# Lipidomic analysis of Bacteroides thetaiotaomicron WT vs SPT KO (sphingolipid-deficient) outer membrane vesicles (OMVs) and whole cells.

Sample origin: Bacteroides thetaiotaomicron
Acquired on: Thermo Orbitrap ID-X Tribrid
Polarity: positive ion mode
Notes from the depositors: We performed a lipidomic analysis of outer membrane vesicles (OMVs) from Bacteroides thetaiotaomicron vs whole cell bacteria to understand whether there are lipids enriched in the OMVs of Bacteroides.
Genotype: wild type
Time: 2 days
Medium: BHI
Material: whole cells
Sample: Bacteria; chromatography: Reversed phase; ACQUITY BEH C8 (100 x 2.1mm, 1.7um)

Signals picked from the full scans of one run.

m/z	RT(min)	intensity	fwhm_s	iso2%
799.967	7.26	9.7e4	5	-
621.445	7.26	7.6e4	4	-
671.448	7.26	7.1e4	6	-
767.471	7.26	5.1e4	4	-
599.463	7.26	3.5e5	3	7
524.504	7.26	1.6e5	7	-
952.439	7.26	1.3e5	7	-
810.958	7.26	1.2e5	5	-
904.484	7.26	8.7e4	3	-
828.944	7.26	6.2e4	5	-
958.456	7.26	6.1e4	4	-
890.468	7.27	2.5e5	4	15
828.498	7.27	2.0e5	4	11
540.426	7.27	1.6e5	3	-
807.950	7.27	1.1e5	5	-
507.441	7.27	8.7e4	4	-
966.454	7.27	7.7e4	3	-
803.508	7.27	5.9e4	2	-
825.490	7.27	5.7e4	3	-
657.505	7.28	1.4e5	2	-
709.513	7.28	6.1e4	7	-
670.444	7.28	1.5e5	9	-
718.397	7.29	9.8e4	5	-
541.387	7.29	9.1e4	4	-
688.454	7.30	1.0e5	5	-
693.532	7.30	9.4e4	6	-
740.379	7.30	5.9e4	7	-
702.432	7.30	9.8e4	5	-
662.482	7.30	6.9e4	6	-
598.481	7.32	9.3e4	3	-
704.430	7.33	2.5e5	3	-
591.460	7.33	1.0e5	8	-
720.395	7.34	1.6e5	3	-
788.382	7.34	1.1e5	3	-
427.378	7.34	8.5e4	3	-
449.360	7.34	8.3e4	3	-
663.507	7.34	7.2e4	4	-
726.412	7.34	6.7e4	4	-
685.447	7.34	5.2e4	3	-
695.534	7.35	2.4e5	3	8
474.884	7.36	7.5e4	8	-
426.879	7.36	5.9e4	106	-
513.397	7.36	1.6e5	3	-
454.867	7.36	1.2e5	13	-
470.332	7.37	1.6e5	16	-
810.550	7.38	9.6e4	7	-
842.576	7.38	9.1e4	3	-
282.204	7.39	1.3e5	112	-
467.292	7.39	1.3e5	2	-
798.514	7.39	8.4e4	3	-
445.310	7.39	7.1e4	4	-
450.873	7.39	7.0e4	15	-
534.413	7.39	6.1e4	8	-
694.502	7.40	7.0e4	3	-
680.486	7.40	6.6e4	2	-
713.523	7.41	3.5e5	3	-
570.473	7.41	2.6e5	3	-
813.513	7.41	1.0e5	3	-
796.534	7.41	7.3e4	3	-
751.452	7.42	9.9e4	4	-
745.369	7.42	9.7e4	4	-
864.353	7.42	8.9e4	4	-
900.325	7.42	8.3e4	3	-
748.444	7.42	8.2e4	5	-
719.428	7.42	6.8e4	3	-
908.323	7.42	6.4e4	5	-
592.454	7.42	5.9e4	2	-
652.409	7.43	3.8e5	3	-
963.128	7.43	3.0e5	2	-
729.470	7.43	2.8e5	5	-
1419.986	7.43	1.8e5	2	30
988.118	7.43	1.4e5	2	-
966.136	7.43	1.3e5	2	-
769.438	7.43	1.1e5	3	-
1295.827	7.43	1.1e5	2	-
728.881	7.43	1.0e5	3	-
1019.103	7.43	1.0e5	3	-
1062.171	7.43	9.6e4	2	-
1303.811	7.43	8.8e4	2	-
660.894	7.43	8.7e4	2	-
666.940	7.43	8.5e4	3	-
1341.315	7.43	8.4e4	2	-
1000.142	7.43	7.9e4	2	-
1321.852	7.43	7.4e4	2	-
1441.968	7.43	7.4e4	2	-
1051.180	7.43	7.0e4	3	-
1282.331	7.43	6.1e4	2	-
808.361	7.43	6.1e4	2	-
1059.664	7.43	5.6e4	3	-
742.394	7.43	3.6e5	3	-
790.349	7.43	3.5e5	4	-
673.489	7.43	3.3e5	3	-
974.119	7.43	3.0e5	2	-
663.400	7.43	3.0e5	3	-
681.386	7.43	2.9e5	3	-
952.136	7.43	2.8e5	2	-
670.395	7.43	2.5e5	3	-
985.109	7.43	2.4e5	3	-
680.498	7.43	2.4e5	2	-
804.365	7.43	2.4e5	3	-
1281.828	7.43	2.3e5	2	-
796.366	7.43	2.3e5	4	-
1266.365	7.43	1.9e5	2	-
697.394	7.43	1.6e5	3	-
977.127	7.43	1.5e5	2	-
655.949	7.43	1.4e5	2	-
1272.945	7.43	1.3e5	2	-
1306.819	7.43	1.3e5	2	-
832.338	7.43	1.3e5	4	-
1273.846	7.43	1.2e5	2	-
1284.837	7.43	1.2e5	2	-
720.518	7.43	1.2e5	3	-
1293.321	7.43	1.1e5	2	-
982.102	7.43	1.1e5	3	-
694.385	7.43	1.1e5	3	-
1262.855	7.43	9.6e4	2	-
735.387	7.43	9.3e4	2	-
758.447	7.43	9.2e4	4	-
574.447	7.43	9.1e4	3	-
712.371	7.43	8.9e4	2	-
971.110	7.43	7.8e4	2	-
1040.189	7.43	7.7e4	2	-
719.378	7.43	7.6e4	2	-
1016.094	7.43	7.5e4	2	-
1362.401	7.43	7.3e4	2	-
749.374	7.43	7.0e4	3	-
746.867	7.43	6.8e4	3	-
814.516	7.43	6.4e4	3	-
735.460	7.43	6.3e4	4	-
734.533	7.43	6.1e4	7	-
757.442	7.43	6.1e4	3	-
1293.821	7.43	6.0e4	2	-
1372.299	7.43	5.7e4	2	-
807.340	7.43	5.7e4	4	-
1073.161	7.43	5.6e4	2	-
1053.599	7.43	5.2e4	3	-
586.504	7.43	5.2e4	12	-
740.462	7.44	1.8e5	5	-
764.350	7.44	1.3e5	3	-
734.396	7.44	1.2e5	4	-
723.387	7.44	1.1e5	3	-
1276.854	7.44	1.1e5	2	-
858.337	7.44	1.0e5	4	-
689.455	7.44	7.7e4	3	-
894.308	7.44	7.3e4	4	-
1310.328	7.44	6.4e4	2	-
1338.308	7.44	6.1e4	2	-
753.372	7.44	6.0e4	3	-
431.663	7.44	5.9e4	5	-
677.931	7.44	5.9e4	2	-
696.367	7.44	5.9e4	4	-
889.346	7.44	5.7e4	2	-
704.403	7.44	5.2e4	3	-
810.382	7.45	1.5e5	3	-
872.353	7.45	1.3e5	4	-
349.673	7.45	1.2e5	4	-
650.512	7.45	1.2e5	6	-
846.353	7.45	8.5e4	4	-
1062.673	7.45	8.3e4	3	-
731.388	7.45	7.3e4	3	-
702.214	7.45	1.3e5	3	-
751.954	7.45	6.4e4	6	-
874.326	7.45	5.3e4	5	-
593.475	7.46	1.1e5	3	-
1037.150	7.46	5.7e4	4	-
986.487	7.47	6.2e4	2	-
453.394	7.47	2.5e5	4	-
488.431	7.47	2.1e5	4	-
817.523	7.47	1.0e5	3	-
825.475	7.48	1.6e5	6	-
822.467	7.48	1.3e5	6	-
285.242	7.48	9.8e4	4	-
594.507	7.48	8.8e4	3	-
844.436	7.48	5.7e4	5	-
1124.701	7.48	5.3e4	3	-
815.457	7.48	5.2e4	5	-
829.016	7.48	5.2e4	2	-
678.471	7.49	2.3e5	3	-
802.992	7.49	2.2e5	6	-
813.983	7.49	2.0e5	6	-
843.461	7.49	9.8e4	3	-
546.473	7.49	9.2e4	3	-
1110.169	7.49	8.7e4	2	-
1198.724	7.49	6.2e4	5	-
798.593	7.49	5.9e4	8	-
804.495	7.49	5.5e4	5	-
700.453	7.49	5.3e4	2	-
1390.924	7.49	3.0e5	3	35
714.939	7.49	2.0e5	3	-
551.428	7.49	1.9e5	4	-
1412.905	7.49	1.1e5	3	33
743.916	7.49	1.0e5	3	-
866.471	7.49	9.4e4	5	35
825.977	7.49	7.5e4	6	-
572.525	7.49	6.6e4	2	-
692.486	7.49	6.0e4	5	-
569.454	7.49	5.6e4	2	-
1187.733	7.49	5.4e4	3	-
807.935	7.50	1.8e5	3	-
951.407	7.50	1.6e5	7	-
828.929	7.50	1.4e5	4	-
754.907	7.50	1.2e5	4	-
299.258	7.50	6.7e4	3	-
1121.663	7.50	6.5e4	3	-
1434.887	7.50	6.1e4	3	-
1456.869	7.50	5.8e4	3	-
461.363	7.50	5.6e4	10	-
1209.714	7.50	5.6e4	4	-
1183.691	7.50	5.3e4	3	-
552.197	7.50	5.3e4	2	-
810.442	7.50	3.1e5	3	-
937.391	7.50	2.8e5	5	16
788.460	7.50	2.4e5	3	-
943.408	7.50	1.5e5	7	-
892.411	7.50	1.2e5	4	-
1428.870	7.50	9.4e4	3	-
715.942	7.50	7.1e4	3	-
1110.672	7.50	6.1e4	3	-
570.457	7.50	5.2e4	5	-
889.437	7.51	2.2e5	6	-
799.451	7.51	2.1e5	3	-
725.930	7.51	9.1e4	5	-
979.380	7.51	8.7e4	6	-
755.910	7.51	5.9e4	5	-
965.422	7.51	5.2e4	5	-
828.428	7.52	1.6e5	4	-
428.891	7.52	1.3e5	11	-
957.424	7.52	8.6e4	7	-
1220.705	7.52	5.6e4	2	-
1019.394	7.52	5.2e4	6	-
1005.379	7.52	5.2e4	7	-
684.460	7.52	1.7e5	8	-
814.484	7.52	1.6e5	5	-
842.959	7.52	1.1e5	5	-
675.494	7.52	1.1e5	3	-
697.476	7.52	8.5e4	3	-
867.456	7.52	7.1e4	5	-
881.438	7.52	6.7e4	5	-
862.421	7.52	6.5e4	4	-
512.362	7.52	5.7e4	6	-
803.493	7.53	2.2e5	6	-
821.965	7.53	1.6e5	5	-
966.454	7.53	1.5e5	3	21
505.290	7.53	1.1e5	3	-
521.457	7.53	1.1e5	4	-
781.487	7.53	7.0e4	3	-
842.513	7.54	2.6e5	3	16
824.974	7.54	2.0e5	6	-
980.470	7.54	1.2e5	4	-
637.467	7.54	1.1e5	5	-
839.505	7.54	9.7e4	3	-
723.529	7.54	7.5e4	10	-
972.471	7.54	7.2e4	3	-
904.484	7.54	3.3e5	3	19
538.520	7.54	2.8e5	3	-
595.468	7.54	1.8e5	3	-
630.505	7.54	1.5e5	5	-
612.497	7.54	1.3e5	2	-
817.523	7.54	1.1e5	3	-
828.514	7.54	9.2e4	3	-
918.500	7.54	9.0e4	8	-
590.514	7.54	7.2e4	2	-
605.450	7.54	5.6e4	2	-
921.474	7.54	5.3e4	4	-
651.426	7.55	1.4e5	4	-
986.487	7.55	6.8e4	3	-
719.413	7.56	6.9e4	5	-
717.451	7.56	6.8e4	4	-
578.512	7.56	5.5e4	8	-
553.390	7.56	3.2e5	3	-
709.549	7.56	2.6e5	3	-
549.449	7.57	6.1e4	9	-
968.789	7.57	5.8e4	3	-
555.402	7.58	1.8e5	3	-
716.448	7.58	1.6e5	5	-
702.469	7.58	6.4e4	3	-
663.507	7.58	6.1e4	3	-
732.413	7.58	1.7e5	5	-
406.896	7.58	8.6e4	7	-
504.838	7.58	5.5e4	7	-
677.523	7.60	9.3e4	7	-
754.395	7.60	8.7e4	6	-
564.429	7.60	8.3e4	3	-
288.922	7.60	7.0e4	7	-
474.884	7.60	6.8e4	5	-
456.864	7.60	5.2e4	7	-
569.385	7.60	1.7e5	3	-
324.893	7.60	1.2e5	6	-
454.867	7.60	1.0e5	9	-
456.317	7.60	9.2e4	9	-
256.906	7.60	8.9e4	7	-
442.868	7.60	6.6e4	6	-
392.881	7.60	6.2e4	7	-
234.950	7.60	5.8e4	11	-
457.272	7.61	1.7e5	7	-
400.879	7.61	1.7e5	7	-
452.870	7.61	1.5e5	7	-
338.909	7.61	1.4e5	6	-
302.938	7.61	8.9e4	8	-
352.925	7.61	8.6e4	6	-
318.876	7.61	8.2e4	9	-
454.851	7.61	7.1e4	9	-
428.852	7.61	5.9e4	6	-
583.469	7.62	1.6e5	3	-
282.204	7.62	1.6e5	6	-
468.867	7.62	1.1e5	8	-
364.908	7.62	8.4e4	9	-
420.912	7.62	5.4e4	5	-
859.606	7.62	1.5e5	7	21
386.864	7.62	9.1e4	8	-
482.883	7.62	7.8e4	7	-
358.891	7.62	6.2e4	9	-
810.550	7.62	5.9e4	3	-
488.900	7.62	5.3e4	7	-
584.488	7.63	6.5e4	3	-
605.475	7.63	6.2e4	7	-
860.529	7.64	8.9e4	2	-
519.402	7.64	8.2e4	6	-
579.459	7.64	5.3e4	2	-
517.317	7.64	3.6e5	9	-
703.470	7.65	2.1e5	5	-
748.412	7.65	1.1e5	7	-
846.353	7.65	1.0e5	11	-
1006.635	7.65	8.1e4	2	-
763.491	7.65	7.3e4	3	-
878.369	7.65	6.0e4	3	-
888.341	7.65	5.5e4	2	-
749.475	7.65	1.7e5	6	-
771.457	7.65	1.5e5	6	-
692.449	7.65	9.9e4	2	-
709.932	7.65	7.8e4	2	-
847.444	7.65	5.6e4	3	-
636.491	7.66	1.5e5	3	-
670.442	7.66	6.4e4	5	-
694.502	7.67	2.4e5	2	-
518.320	7.67	9.9e4	10	-
925.710	7.67	7.0e4	2	-
564.394	7.67	6.9e4	2	-
727.538	7.67	6.8e4	3	-
523.376	7.67	6.7e4	2	-
509.409	7.67	6.4e4	3	-
521.258	7.68	1.2e5	7	-
857.532	7.68	6.0e4	2	-
509.351	7.69	9.5e4	8	-
718.446	7.69	9.4e4	2	-
952.411	7.69	5.5e4	2	-
477.325	7.69	7.9e4	8	-
512.362	7.69	6.9e4	5	-
710.491	7.69	6.0e4	5	-
839.491	7.69	5.4e4	2	-
608.522	7.70	9.6e4	3	-
819.384	7.70	8.8e4	7	-
491.340	7.70	8.7e4	5	-
1040.629	7.70	6.5e4	6	-
523.366	7.70	5.9e4	5	-
914.341	7.70	5.9e4	7	-
710.434	7.70	5.8e4	5	-
603.477	7.70	5.7e4	3	-
804.365	7.71	3.2e5	4	-
562.450	7.71	2.4e5	3	-
680.956	7.71	2.4e5	3	-
1006.133	7.71	2.1e5	3	-
778.366	7.71	1.8e5	4	-
691.947	7.71	1.5e5	4	-
759.385	7.71	1.4e5	4	-
987.691	7.71	1.3e5	2	-
737.403	7.71	1.3e5	8	-
987.159	7.71	1.2e5	3	-
711.409	7.71	1.1e5	3	-
317.215	7.71	1.1e5	3	-
586.540	7.71	1.1e5	3	-
1065.654	7.71	9.9e4	4	-
1068.663	7.71	9.8e4	5	-
1020.663	7.71	9.4e4	2	-
1161.899	7.71	8.9e4	4	-
1386.890	7.71	8.6e4	4	-
1080.155	7.71	8.4e4	3	-
872.352	7.71	7.8e4	7	-
1409.405	7.71	7.7e4	3	-
1320.853	7.71	7.5e4	2	-
698.941	7.71	7.4e4	3	-
548.504	7.71	6.9e4	16	-
1349.882	7.71	6.8e4	2	-
751.438	7.71	6.7e4	7	-
1112.672	7.71	6.6e4	4	-
1080.688	7.71	6.3e4	4	-
710.383	7.71	5.9e4	5	-
821.356	7.71	5.6e4	5	-
661.476	7.71	5.3e4	4	-
847.357	7.71	5.3e4	3	-
1294.397	7.71	3.4e5	2	-
1337.858	7.71	3.4e5	3	29
756.410	7.71	3.3e5	4	-
694.513	7.71	3.2e5	5	-
669.965	7.71	3.1e5	3	-
1290.886	7.71	2.4e5	2	-
1312.868	7.71	2.2e5	2	-
1003.125	7.71	2.0e5	2	-
1018.158	7.71	1.6e5	1	-
524.504	7.71	1.6e5	3	-
